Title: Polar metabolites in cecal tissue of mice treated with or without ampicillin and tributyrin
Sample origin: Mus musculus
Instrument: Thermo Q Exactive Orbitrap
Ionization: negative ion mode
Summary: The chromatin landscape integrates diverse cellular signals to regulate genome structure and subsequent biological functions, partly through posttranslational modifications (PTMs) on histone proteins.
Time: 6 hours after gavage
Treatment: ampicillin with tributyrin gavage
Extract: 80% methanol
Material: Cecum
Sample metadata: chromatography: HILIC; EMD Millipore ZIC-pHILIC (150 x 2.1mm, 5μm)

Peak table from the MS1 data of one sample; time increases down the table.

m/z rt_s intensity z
528.877 1152 1.1e5 1
566.854 1152 6.6e4 -
188.939 1153 2.0e5 -
162.960 1153 1.9e5 -
296.919 1153 1.5e5 -
85.994 1153 1.1e5 -
364.907 1153 7.3e4 -
230.530 1153 7.0e4 -
213.086 1155 2.5e5 -
112.947 1155 1.1e5 -
153.113 1155 7.4e4 -
103.040 1157 1.9e5 -
107.036 1161 5.8e4 -
170.021 1171 1.3e5 -
122.025 1173 1.1e5 1
131.083 1175 3.1e5 1
175.025 1175 5.4e4 -
183.113 1176 1.9e5 -
111.009 1176 1.6e5 -
309.079 1176 5.6e4 -
241.092 1178 3.7e5 -
129.019 1180 3.7e5 1
195.051 1180 2.6e5 1
85.030 1180 1.5e5 -
147.030 1180 1.2e5 -
579.028 1181 2.3e5 1
133.014 1182 1.2e5 -
323.146 1184 6.9e4 -
112.023 1188 9.7e4 -
117.929 1188 7.4e4 -
103.999 1192 1.2e5 -
72.995 1192 6.8e4 -
130.984 1196 5.9e4 -
72.995 1198 8.6e4 -
240.871 1198 7.7e4 -
103.040 1200 1.6e5 -
116.035 1200 6.9e4 -
112.052 1202 2.3e5 -
103.999 1202 1.2e5 -
106.041 1208 1.5e5 -
